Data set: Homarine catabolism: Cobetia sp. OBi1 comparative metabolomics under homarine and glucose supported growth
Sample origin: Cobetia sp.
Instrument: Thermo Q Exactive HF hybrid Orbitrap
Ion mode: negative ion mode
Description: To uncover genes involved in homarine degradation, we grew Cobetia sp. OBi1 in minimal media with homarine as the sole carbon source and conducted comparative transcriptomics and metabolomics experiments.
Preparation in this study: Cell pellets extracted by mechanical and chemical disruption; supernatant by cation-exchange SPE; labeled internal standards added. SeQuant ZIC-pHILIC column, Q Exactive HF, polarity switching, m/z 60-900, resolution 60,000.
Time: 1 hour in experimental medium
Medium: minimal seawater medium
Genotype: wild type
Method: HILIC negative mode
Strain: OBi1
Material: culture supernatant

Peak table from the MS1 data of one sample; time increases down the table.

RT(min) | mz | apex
21.20 | 112.014 | 7.3e4
21.20 | 159.011 | 7.0e4
21.20 | 215.069 | 6.6e4
21.22 | 141.001 | 1.8e5
21.22 | 115.003 | 7.3e4
21.22 | 102.019 | 5.6e4
21.23 | 136.015 | 8.0e4
21.23 | 164.057 | 7.8e4
21.23 | 197.083 | 6.4e4
21.25 | 135.039 | 8.2e4
21.25 | 118.004 | 6.6e4
21.25 | 176.066 | 6.1e4
21.25 | 112.051 | 6.1e4
21.25 | 180.041 | 6.0e4
21.25 | 187.082 | 5.3e4
21.25 | 131.044 | 5.2e4
21.27 | 230.069 | 8.1e4
21.27 | 95.060 | 7.6e4
21.27 | 194.057 | 7.5e4
21.27 | 82.960 | 6.5e4
21.27 | 123.497 | 6.4e4
21.27 | 148.112 | 6.3e4
21.27 | 170.047 | 6.1e4
21.27 | 143.071 | 5.7e4
21.27 | 234.100 | 5.7e4
21.27 | 122.054 | 5.3e4
21.28 | 214.081 | 2.9e5
21.28 | 115.076 | 2.0e5
21.28 | 227.565 | 8.5e4
21.28 | 223.074 | 6.8e4
21.28 | 114.935 | 5.9e4
21.28 | 258.100 | 5.2e4
21.30 | 209.068 | 8.3e4
21.30 | 186.067 | 7.2e4
21.30 | 96.019 | 7.1e4
21.30 | 163.051 | 6.8e4
21.30 | 158.908 | 6.7e4
21.30 | 224.095 | 5.7e4
21.31 | 163.070 | 6.3e4
21.31 | 76.990 | 6.1e4
21.31 | 96.045 | 5.9e4
21.33 | 111.937 | 7.6e4
21.33 | 160.909 | 6.7e4
21.33 | 118.941 | 5.8e4
21.34 | 196.936 | 7.0e4
21.34 | 121.054 | 5.7e4
21.34 | 110.037 | 5.3e4
21.36 | 280.906 | 7.9e4
21.38 | 135.035 | 5.4e4
21.39 | 123.039 | 8.4e4
21.39 | 238.889 | 6.5e4
21.39 | 178.073 | 6.2e4
21.39 | 109.003 | 5.9e4
21.39 | 139.014 | 5.2e4
21.39 | 192.089 | 5.1e4
21.41 | 148.113 | 7.6e4
21.41 | 134.985 | 6.0e4
21.42 | 117.020 | 1.7e5
21.42 | 92.013 | 1.0e5
21.42 | 192.078 | 9.8e4
21.42 | 239.105 | 7.3e4
21.42 | 85.003 | 5.9e4
21.45 | 69.016 | 8.4e4
21.45 | 93.018 | 7.7e4
21.45 | 151.070 | 6.7e4
21.47 | 158.016 | 8.7e4
21.48 | 117.019 | 9.9e4
21.48 | 227.565 | 7.7e4
21.48 | 271.096 | 5.2e4
21.48 | 103.039 | 5.2e4
21.50 | 61.017 | 7.3e4
21.50 | 111.937 | 7.1e4
21.50 | 284.269 | 6.1e4
21.50 | 61.027 | 5.5e4
21.53 | 204.913 | 7.8e4
21.53 | 212.132 | 6.6e4
21.55 | 241.085 | 1.4e5
21.55 | 148.062 | 8.6e4
21.55 | 136.015 | 8.5e4
21.55 | 108.032 | 7.4e4
21.55 | 153.066 | 7.4e4
21.55 | 257.116 | 6.1e4
21.55 | 293.177 | 5.9e4
21.55 | 172.071 | 5.5e4
21.56 | 84.044 | 6.6e4
21.56 | 96.045 | 6.1e4
21.58 | 146.024 | 7.5e4
21.61 | 223.074 | 6.1e4
21.63 | 203.058 | 1.6e5
21.63 | 119.044 | 8.0e4
21.63 | 80.024 | 5.9e4
21.63 | 99.008 | 5.5e4
21.63 | 217.085 | 5.3e4
21.64 | 76.990 | 7.5e4
21.64 | 146.047 | 5.2e4
21.66 | 187.082 | 6.8e4
21.67 | 376.861 | 7.0e4
21.67 | 237.125 | 6.0e4
21.70 | 102.019 | 6.7e4
21.70 | 180.041 | 6.3e4
21.72 | 214.081 | 3.0e5
21.72 | 168.041 | 1.3e5
21.72 | 116.034 | 9.7e4
21.72 | 227.561 | 9.2e4
21.72 | 273.112 | 6.2e4
21.72 | 163.051 | 6.2e4
21.72 | 195.052 | 6.0e4
21.74 | 294.904 | 6.8e4
21.75 | 188.954 | 6.9e4
21.75 | 310.878 | 5.5e4
21.75 | 68.024 | 5.4e4
21.80 | 123.499 | 5.2e4
21.81 | 119.024 | 4.1e5
21.81 | 158.047 | 2.2e5
21.81 | 204.089 | 1.9e5
21.81 | 132.020 | 1.5e5
21.81 | 240.089 | 1.4e5
21.81 | 186.067 | 7.1e4
21.81 | 131.044 | 6.4e4
21.84 | 114.019 | 3.0e5
21.84 | 96.019 | 7.4e4
21.84 | 276.902 | 6.6e4
21.86 | 101.023 | 2.5e5
21.92 | 96.008 | 2.8e5
21.92 | 218.069 | 1.2e5
21.92 | 99.055 | 1.2e5
21.92 | 227.561 | 8.6e4
21.92 | 190.081 | 7.8e4
21.92 | 154.025 | 6.7e4
21.92 | 76.990 | 6.4e4
21.92 | 153.066 | 5.6e4
21.92 | 152.983 | 5.2e4
21.94 | 138.067 | 4.3e5
21.94 | 133.040 | 4.3e5
21.94 | 116.025 | 4.2e5
21.94 | 146.035 | 4.1e5
21.94 | 166.062 | 3.7e5
21.94 | 135.056 | 3.5e5
21.94 | 139.051 | 3.0e5
21.94 | 127.051 | 3.0e5
21.94 | 179.057 | 2.9e5
21.94 | 98.035 | 2.8e5
21.94 | 178.062 | 2.6e5
21.94 | 135.030 | 2.6e5
21.94 | 84.019 | 2.3e5
21.94 | 108.056 | 2.3e5
21.94 | 176.046 | 2.2e5
21.94 | 117.020 | 2.1e5
21.94 | 147.031 | 2.1e5
21.94 | 151.051 | 2.0e5
21.94 | 151.062 | 1.9e5
21.94 | 115.076 | 1.9e5
21.94 | 159.031 | 1.8e5
21.94 | 104.024 | 1.8e5
21.94 | 199.062 | 1.5e5
21.94 | 128.034 | 1.4e5
21.94 | 94.040 | 1.2e5
21.94 | 246.100 | 1.0e5
21.94 | 170.047 | 9.6e4
21.94 | 155.036 | 9.5e4
21.94 | 139.062 | 9.0e4
21.94 | 178.073 | 8.9e4
21.94 | 172.071 | 7.3e4
21.94 | 187.082 | 6.9e4
21.94 | 119.048 | 6.7e4
21.95 | 214.081 | 2.7e5
21.95 | 227.565 | 8.6e4
